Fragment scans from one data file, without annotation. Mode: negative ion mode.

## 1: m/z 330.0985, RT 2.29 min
ProductMz|abundance [%]
188.0717|43
330.0979|100

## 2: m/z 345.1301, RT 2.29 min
ProductMz|abundance [%]
341.1352|3
345.1301|100

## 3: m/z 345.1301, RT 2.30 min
ProductMz|abundance [%]
118.0511|32
345.1309|100

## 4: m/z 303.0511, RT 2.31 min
ProductMz|abundance [%]
303.0511|100

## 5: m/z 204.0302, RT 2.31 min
ProductMz|abundance [%]
160.0404|100
204.0304|74

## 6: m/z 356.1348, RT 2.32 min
ProductMz|abundance [%]
356.1349|100

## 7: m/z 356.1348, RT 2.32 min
ProductMz|abundance [%]
126.0561|38
128.0354|73
202.0876|100
246.1135|33

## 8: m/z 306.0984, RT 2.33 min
ProductMz|abundance [%]
306.0985|100

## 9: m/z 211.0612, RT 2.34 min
ProductMz|abundance [%]
211.0612|100

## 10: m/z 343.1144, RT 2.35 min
ProductMz|abundance [%]
343.1145|100

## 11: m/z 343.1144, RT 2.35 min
ProductMz|abundance [%]
202.0788|12
211.1090|20
242.0672|17
255.1353|11
299.0885|9
343.1147|100

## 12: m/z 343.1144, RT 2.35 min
ProductMz|abundance [%]
211.1095|23
343.1151|100

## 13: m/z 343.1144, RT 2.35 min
ProductMz|abundance [%]
202.0788|8
211.1090|18
242.0672|17
255.1351|10
299.0886|10
343.1146|100

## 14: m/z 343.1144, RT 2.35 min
ProductMz|abundance [%]
211.1089|34
343.1147|100

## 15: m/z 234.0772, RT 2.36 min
ProductMz|abundance [%]
148.0405|7
234.0775|100

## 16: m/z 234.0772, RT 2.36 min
ProductMz|abundance [%]
148.0406|8
234.0776|100

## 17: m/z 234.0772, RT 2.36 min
ProductMz|abundance [%]
148.0405|9
234.0775|100

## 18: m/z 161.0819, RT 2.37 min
ProductMz|abundance [%]
161.0819|100

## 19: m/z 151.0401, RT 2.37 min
ProductMz|abundance [%]
151.0401|100

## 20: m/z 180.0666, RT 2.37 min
ProductMz|abundance [%]
180.0666|100

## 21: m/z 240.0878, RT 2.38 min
ProductMz|abundance [%]
214.1084|3
240.0878|100

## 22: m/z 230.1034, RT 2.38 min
ProductMz|abundance [%]
126.0561|15
230.1034|100

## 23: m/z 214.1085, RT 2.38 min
ProductMz|abundance [%]
214.1085|100

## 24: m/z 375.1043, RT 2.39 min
ProductMz|abundance [%]
375.1043|100

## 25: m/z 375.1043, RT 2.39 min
ProductMz|abundance [%]
75.0088|100
211.1088|29

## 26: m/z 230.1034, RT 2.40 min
ProductMz|abundance [%]
126.0561|19
230.1035|100

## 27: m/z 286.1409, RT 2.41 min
ProductMz|abundance [%]
286.1409|100

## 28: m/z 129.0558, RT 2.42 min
ProductMz|abundance [%]
129.0195|21
129.0559|100

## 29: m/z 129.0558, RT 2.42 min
ProductMz|abundance [%]
85.0295|4
129.0558|100

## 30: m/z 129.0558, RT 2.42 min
ProductMz|abundance [%]
85.0295|16
129.0559|100

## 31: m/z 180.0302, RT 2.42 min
ProductMz|abundance [%]
136.0404|100
180.0302|95

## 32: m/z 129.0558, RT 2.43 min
ProductMz|abundance [%]
85.0295|4
129.0558|100

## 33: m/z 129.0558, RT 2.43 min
ProductMz|abundance [%]
85.0295|11
129.0559|100

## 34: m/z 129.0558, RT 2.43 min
ProductMz|abundance [%]
85.0296|3
129.0559|100

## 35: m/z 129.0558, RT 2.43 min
ProductMz|abundance [%]
85.0296|14
129.0559|100

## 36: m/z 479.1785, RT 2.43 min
ProductMz|abundance [%]
416.1826|100
417.1859|24
418.1884|4
479.1785|23

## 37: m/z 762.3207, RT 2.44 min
ProductMz|abundance [%]
109.0297|3
202.0788|2
244.0828|9
257.1144|3
280.1670|10
301.1044|9
306.1463|13
345.1305|64
346.1339|2
416.1831|100
417.1861|5
762.3249|4

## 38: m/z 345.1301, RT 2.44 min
ProductMz|abundance [%]
204.0302|4
345.1301|100

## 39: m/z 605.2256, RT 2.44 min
ProductMz|abundance [%]
605.2255|100

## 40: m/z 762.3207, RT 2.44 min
ProductMz|abundance [%]
109.0298|4
202.0788|3
244.0831|10
257.1147|3
280.1672|12
301.1046|9
306.1465|13
345.1307|64
416.1834|100
417.1864|6
762.3256|4

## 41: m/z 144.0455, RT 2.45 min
ProductMz|abundance [%]
102.0561|2
144.0456|100

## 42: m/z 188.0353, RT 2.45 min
ProductMz|abundance [%]
188.0353|100

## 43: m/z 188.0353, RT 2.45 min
ProductMz|abundance [%]
144.0455|100
188.0352|10

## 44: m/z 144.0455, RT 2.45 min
ProductMz|abundance [%]
144.0455|100

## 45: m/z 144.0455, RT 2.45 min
ProductMz|abundance [%]
102.0561|2
144.0457|100

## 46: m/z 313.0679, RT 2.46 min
ProductMz|abundance [%]
313.0679|100

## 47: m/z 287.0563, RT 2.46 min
ProductMz|abundance [%]
286.0489|73
287.0562|100

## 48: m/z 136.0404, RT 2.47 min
ProductMz|abundance [%]
94.0299|2
136.0407|100

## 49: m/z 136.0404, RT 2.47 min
ProductMz|abundance [%]
94.0298|17
136.0404|100

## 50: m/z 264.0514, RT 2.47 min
ProductMz|abundance [%]
264.0514|100

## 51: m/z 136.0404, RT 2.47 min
ProductMz|abundance [%]
94.0298|2
136.0406|100
